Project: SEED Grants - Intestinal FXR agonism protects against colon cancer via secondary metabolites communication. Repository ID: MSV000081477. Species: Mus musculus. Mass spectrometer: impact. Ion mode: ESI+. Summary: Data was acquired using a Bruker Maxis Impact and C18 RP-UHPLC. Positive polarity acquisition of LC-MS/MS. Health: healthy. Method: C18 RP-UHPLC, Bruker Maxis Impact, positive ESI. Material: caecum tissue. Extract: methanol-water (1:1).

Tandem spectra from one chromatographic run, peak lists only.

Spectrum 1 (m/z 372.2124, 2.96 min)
strong (>30%): 112.112 98.098 211.183
medium (5-30%): 273.145 352.194 212.185 213.124 188.070 370.197 156.103 369.198 121.101 230.118 255.143 116.069 123.057 124.062 186.149 120.083 317.223 157.074 181.108 84.081 139.052 142.040 183.185 229.137 149.073

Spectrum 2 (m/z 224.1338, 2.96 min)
strong (>30%): 207.149
medium (5-30%): 96.069 179.151 95.059 204.091 173.109 185.070 206.103 142.072 117.085 106.062 221.124 147.092
weak (<5%): 135.053 83.062 120.976 135.091 148.079 208.146 161.104 139.095 160.111 110.092 108.084 112.042 118.062 175.087 104.048

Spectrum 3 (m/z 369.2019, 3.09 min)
strong (>30%): 369.201 351.192 123.056
medium (5-30%): 309.181 333.182 95.059 352.191 81.050 141.061 120.082 161.069 315.174 137.049 139.051 130.066 260.158 193.096 163.083 155.079 273.197 85.085 287.172 322.182 177.067 211.093 193.128 261.125 349.209

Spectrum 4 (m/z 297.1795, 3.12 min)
strong (>30%): 279.169 123.056 297.177 237.159
medium (5-30%): 249.162 261.157 295.161 108.081 250.163 206.105 139.110 180.093 141.067 280.172 238.165 193.136 277.195 124.057 202.108 161.071 237.134 148.076 251.154 170.063 223.139 167.119 102.090 107.051

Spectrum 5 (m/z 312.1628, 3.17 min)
strong (>30%): 312.162 139.050
medium (5-30%): 121.040 140.051 168.049 120.080 169.057
weak (<5%): 98.007 215.121 251.140 310.157 116.073 122.044 149.061 98.103 202.126 196.081 182.061 206.121 143.059 283.145 113.096 193.103 268.119 86.095 295.155 179.068 99.082

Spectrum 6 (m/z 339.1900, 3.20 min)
strong (>30%): 139.050
medium (5-30%): 339.190 121.040 140.051 132.075 132.045 292.238 319.152 167.018 174.052 209.130 98.097 211.063 303.169 120.081 137.056 321.219 227.121 200.139 139.094 130.064 269.149 123.114 309.091 94.049 292.194 238.107 236.958

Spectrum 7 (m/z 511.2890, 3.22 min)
strong (>30%): 136.076 244.167 412.254
medium (5-30%): 249.158 221.091 226.157 137.078 130.090 313.072 84.046 141.102 322.212 255.132 147.112 263.091 315.203 86.097 245.175 198.134 137.046 334.176 171.114 175.117 233.132 301.117 159.091 450.206 132.103

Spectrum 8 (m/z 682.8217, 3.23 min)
strong (>30%): 622.029
medium (5-30%): 623.030 240.135 129.065 385.134 431.184 360.120 173.131 258.149 187.068 262.111 172.081 244.089 496.211 288.090
weak (<5%): 312.196 402.160 401.176 355.090 314.103 654.921 471.150 474.212 301.113 147.116 494.219 135.075 303.069

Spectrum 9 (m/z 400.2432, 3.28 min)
strong (>30%): 112.112 225.196 287.160
medium (5-30%): 140.142 159.080 113.115 255.172 337.212 210.108 113.136 213.098 229.085 110.101 214.156 400.244 120.079 256.139 239.102 277.106 149.106 116.070 253.116 324.173 168.133 352.101 185.171 139.090 244.015

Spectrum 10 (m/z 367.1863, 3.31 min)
strong (>30%): 139.051 367.184 349.176 331.163 121.041
medium (5-30%): 159.055 161.072 332.170 140.054 123.044 136.075 148.109 147.117 120.080 285.154 350.186 137.044 153.042 248.103 206.117 313.155 351.199 295.141
weak (<5%): 93.051 83.062 121.083 323.203 177.071

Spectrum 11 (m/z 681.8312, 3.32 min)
strong (>30%): 622.025
medium (5-30%): 623.030 120.084 166.084 323.129 355.200 182.082 450.201 143.080 378.156 242.145 623.084 490.109 185.126 116.071 512.740 457.012 357.168 245.130 216.147 136.081 201.126 408.128 607.311 259.082 573.684 285.122 352.108

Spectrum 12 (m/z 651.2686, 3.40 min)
strong (>30%): 321.144 303.134
medium (5-30%): 136.075 322.149 304.140 213.096 147.108 190.047 475.132 530.270 243.136 228.134 197.093 589.237 177.103 230.101 286.135 349.175 262.121 319.120 308.100 121.034 403.125 255.139 114.094 130.090 494.276 626.751

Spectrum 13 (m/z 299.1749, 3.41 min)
strong (>30%): 299.175
medium (5-30%): 151.123 163.123 149.110 150.114 208.119 157.082 170.057
weak (<5%): 209.124 152.131 163.088 137.046 207.119 156.118 93.070 290.192 177.005 149.014 151.097 167.088 208.051 148.037 255.177 131.056 200.091 216.134 84.081 92.052

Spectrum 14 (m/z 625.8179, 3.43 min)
strong (>30%): 623.033
medium (5-30%): 622.029 624.034 541.011 540.007
weak (<5%): 477.989 559.020 478.987 351.958 331.956 455.989 542.005 287.947 393.971 475.985 353.955 289.944 558.018 560.026

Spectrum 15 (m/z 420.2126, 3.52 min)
strong (>30%): 146.096 294.156
medium (5-30%): 292.229 193.097 112.112 295.159 266.176 293.230 418.235 188.141 307.126 259.178 158.057 249.158 293.146 319.163 376.283 147.090 247.146 159.091 110.070 205.097 273.152 245.162 243.090 180.105 342.179 130.068

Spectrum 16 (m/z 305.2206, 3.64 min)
strong (>30%): 305.222
medium (5-30%): 250.188 197.117 191.146 82.065 163.127 84.073 287.158 147.098 183.093 205.090 132.107 215.080 259.120 165.010 179.094 84.085 235.089 168.079 198.188 98.971 176.112 217.098 217.147 230.036 121.100 210.923 143.114

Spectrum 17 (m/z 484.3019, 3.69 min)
strong (>30%): 183.102 484.300
medium (5-30%): 438.296 156.074 184.107 384.208 482.290 439.300 227.140 395.142 110.070 257.142 258.130 389.259
weak (<5%): 144.079 297.168 150.094 385.211 182.086 284.106 313.181 466.295 289.119 303.133 167.090 249.117 280.170 120.046

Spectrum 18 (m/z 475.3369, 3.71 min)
strong (>30%): 293.210 343.223 271.202 130.086 189.122 311.221 128.071
medium (5-30%): 275.200 294.214 84.081 155.106 211.129 173.127 272.207 247.205 475.342 282.207 208.173 131.089 223.133 312.224 126.093 457.326 95.087 165.127 298.208 280.190 139.112

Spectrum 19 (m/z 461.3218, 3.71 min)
strong (>30%): 293.211 116.070 175.107
medium (5-30%): 311.221 257.185 275.200 294.217 158.081 157.097 183.102 461.325 151.113 165.129 329.206 193.122 180.099 444.232 276.198 185.107 163.110 211.130 223.131 135.116 316.158 312.182 247.208 117.072 130.064

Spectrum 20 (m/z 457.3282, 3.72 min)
strong (>30%): 293.207 158.095
medium (5-30%): 116.070 129.104 275.202 308.220 195.145 343.217 197.114 165.128 223.132 175.113 84.081 130.082 183.110 294.210 348.115 151.112 183.021 195.101 238.157 150.058 421.272 187.140 208.062 229.161 273.125 134.096

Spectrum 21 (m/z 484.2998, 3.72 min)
strong (>30%): 484.302 438.297
medium (5-30%): 293.210 227.136 156.076 255.132 482.282 439.295 436.287 211.127 123.056 121.040 137.059 262.104 286.126 184.093 110.073 246.121 184.065 193.125 254.178 179.114 183.145 183.104 375.003 466.286 473.741 255.093

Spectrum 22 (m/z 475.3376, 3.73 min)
strong (>30%): 293.210 343.220 271.200 130.087 294.212
medium (5-30%): 275.202 189.124 247.206 128.069 311.224 211.132 151.112 84.082 165.128 139.111 195.137 193.124 121.101 265.214 210.185 95.048 205.123 172.095 223.133 226.180 126.095 475.339 147.114

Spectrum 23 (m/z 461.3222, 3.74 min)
strong (>30%): 150.060 104.052 133.031 293.210 151.111 183.103
medium (5-30%): 116.072 146.094 139.116 275.195 151.062 130.085 173.133 97.105 175.101 294.214 445.224 182.149 198.149 461.317 109.100 143.086 193.129 197.133 129.099 211.125 167.104 327.173

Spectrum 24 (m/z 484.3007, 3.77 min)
strong (>30%): 484.301 438.296 183.102
medium (5-30%): 110.072 156.077 439.292 440.310 482.286 182.096
weak (<5%): 120.082 420.287 466.285 421.293 293.208 275.193 467.285 422.303 423.287 241.117 141.067 213.135 186.087 130.071 441.311 436.283 437.286 311.167 163.114

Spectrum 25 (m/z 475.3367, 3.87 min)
strong (>30%): 271.201 189.123 293.210 130.086 343.222 311.221
medium (5-30%): 211.131 475.337 139.112 275.201 84.082 128.069 272.207 294.214 155.107 126.092 142.123 172.096 195.137 344.226 226.180 190.125 193.124 165.129 173.119 223.131 208.171 210.185

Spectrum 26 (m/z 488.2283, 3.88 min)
strong (>30%): 183.102
medium (5-30%): 184.105 182.096
weak (<5%): 84.083 421.288 185.113 273.095 180.076

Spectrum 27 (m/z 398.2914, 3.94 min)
strong (>30%): 398.291
medium (5-30%): 196.172 268.188 194.157 248.164 380.284 362.265
weak (<5%): 241.153 114.095 284.188 250.184 125.097 252.134 112.076 396.266 282.210 379.250 344.256 269.189 109.100 266.175 265.183 380.194 251.179 172.077 174.110 254.142 145.099

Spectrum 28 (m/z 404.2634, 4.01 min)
strong (>30%): 118.050
medium (5-30%): 211.132 208.134 200.130 211.179 272.147 119.051 120.080 154.122
weak (<5%): 254.143 102.054 317.174 112.113 229.069 244.155 116.075 167.086 240.049 157.098 214.140 233.136 257.079 139.115 119.082 175.110 213.131 143.083 199.129

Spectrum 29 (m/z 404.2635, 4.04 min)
strong (>30%): 118.050
medium (5-30%): 109.101 208.136 211.135 119.054 200.128 275.198 125.098 212.131 98.095 189.110 107.046 142.079 130.065 225.138 223.150 154.122 226.134 222.155 259.176 404.262 139.109 386.195
weak (<5%): 372.204 171.126 162.133 229.105 272.151

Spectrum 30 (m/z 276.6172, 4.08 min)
strong (>30%): 183.102
medium (5-30%): 197.117 184.108 182.097 198.120 196.109 169.088 166.079 230.158 107.081 273.146
weak (<5%): 221.104 272.145 150.120 91.048 226.129 105.029 149.095 151.089 186.125 176.150 119.077 129.069 146.064 116.073 174.137 121.057 135.090
